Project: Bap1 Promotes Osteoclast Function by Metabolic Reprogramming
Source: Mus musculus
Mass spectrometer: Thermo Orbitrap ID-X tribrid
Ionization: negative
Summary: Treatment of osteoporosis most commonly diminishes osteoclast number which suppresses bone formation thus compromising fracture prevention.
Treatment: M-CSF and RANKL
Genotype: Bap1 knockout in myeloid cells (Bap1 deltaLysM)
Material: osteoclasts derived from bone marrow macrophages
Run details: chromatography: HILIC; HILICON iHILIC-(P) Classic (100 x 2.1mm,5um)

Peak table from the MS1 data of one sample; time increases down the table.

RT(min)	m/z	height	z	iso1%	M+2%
9.29	356.908	2.1e3	-	-	-
9.33	97.041	8.6e3	-	-	-
9.33	225.008	1.3e3	-	-	-
9.33	173.118	1.3e3	-	-	-
9.36	96.977	5.8e3	-	-	-
9.36	93.019	3.9e3	-	-	-
9.36	143.046	1.2e3	-	-	-
9.39	130.087	2.0e4	-	-	-
9.39	114.936	4.2e3	-	-	-
9.39	209.009	1.8e3	-	-	-
9.42	630.058	2.6e3	-	-	-
9.42	592.832	1.7e3	-	-	-
9.45	101.024	1.4e4	-	-	-
9.45	82.041	8.7e3	-	-	-
9.45	136.051	2.3e3	-	-	-
9.49	100.986	1.8e4	-	-	-
9.49	223.987	1.6e3	-	-	-
9.49	325.184	1.3e3	-	-	-
9.52	156.952	1.7e3	-	-	-
9.52	270.926	1.6e3	-	-	-
9.52	328.340	1.4e3	-	-	-
9.55	194.906	2.4e4	-	-	-
9.55	116.928	2.1e4	-	-	-
9.55	116.072	1.1e4	-	-	-
9.55	88.004	9.1e3	-	-	-
9.55	255.225	1.3e3	-	-	-
9.58	155.002	1.2e4	-	-	-
9.58	114.936	5.3e3	-	-	-
9.58	170.997	3.7e3	-	-	-
9.58	195.906	3.4e3	-	-	-
9.58	256.906	2.8e3	-	-	-
9.58	235.923	2.5e3	-	-	-
9.58	237.908	2.0e3	-	-	-
9.58	236.920	1.5e3	-	-	-
9.58	192.911	1.4e3	-	-	-
9.58	174.947	1.3e3	-	-	-
9.58	84.028	1.2e3	-	-	-
9.58	152.035	1.2e3	-	-	-
9.61	280.921	1.4e3	-	-	-
9.61	67.030	1.3e3	-	-	-
9.61	388.877	1.2e3	-	-	-
9.65	86.975	8.6e3	-	-	-
9.65	272.924	1.3e3	-	-	-
9.65	224.983	1.3e3	-	-	-
9.65	278.930	1.2e3	-	-	-
9.68	234.924	4.2e4	-	-	-
9.68	196.939	4.1e4	-	-	-
9.68	105.936	8.3e3	-	-	-
9.68	122.025	4.4e3	-	-	-
9.68	570.850	3.4e3	-	-	-
9.68	330.911	3.0e3	-	-	-
9.68	272.884	2.5e3	-	-	-
9.68	317.860	2.2e3	-	-	-
9.71	372.903	1.5e4	-	-	-
9.71	548.868	5.0e3	-	-	-
9.71	416.866	3.2e3	-	-	-
9.71	570.849	3.0e3	-	-	-
9.71	140.046	1.6e3	-	-	-
9.71	241.002	1.5e3	-	-	-
9.71	213.113	1.4e3	-	-	-
9.74	121.041	1.7e4	-	-	-
9.74	91.040	1.3e4	-	-	-
9.74	143.108	2.7e3	-	-	-
9.74	326.866	1.4e3	-	-	-
9.74	327.342	1.2e3	-	-	-
9.74	74.026	1.2e3	-	-	-
9.74	278.887	1.2e3	-	-	-
9.77	95.980	9.5e3	-	-	-
9.77	278.942	2.2e3	-	-	-
9.77	274.916	2.1e3	-	-	-
9.77	294.916	1.9e3	-	-	-
9.77	227.165	1.3e3	-	-	-
9.80	96.960	1.9e4	-	-	-
9.80	124.040	7.1e3	-	-	-
9.80	159.066	2.2e3	-	-	-
9.80	131.083	2.0e3	-	-	-
9.80	327.309	1.9e3	-	-	-
9.80	358.838	1.9e3	-	-	-
9.80	594.794	1.7e3	-	-	-
9.80	320.062	1.7e3	-	-	-
9.80	194.869	1.7e3	-	-	-
9.80	154.942	1.3e3	-	-	-
9.84	116.035	1.6e4	-	-	-
9.84	196.976	6.6e3	-	-	-
9.84	114.936	5.5e3	-	-	-
9.84	107.934	4.2e3	-	-	-
9.84	178.915	2.3e3	-	-	-
9.84	230.914	1.5e3	-	-	-
9.84	176.936	1.3e3	-	-	-
9.87	196.939	4.1e4	-	-	-
9.87	123.902	1.9e4	-	-	-
9.87	326.845	2.3e3	-	-	-
9.87	336.845	2.2e3	-	-	-
9.87	135.945	2.1e3	-	-	-
9.87	199.098	1.6e3	-	-	-
9.87	140.986	1.4e3	-	-	-
9.90	91.030	1.6e4	-	-	-
9.90	327.840	6.6e3	-	-	-
9.90	137.024	2.7e3	-	-	-
9.90	394.872	2.4e3	-	-	-
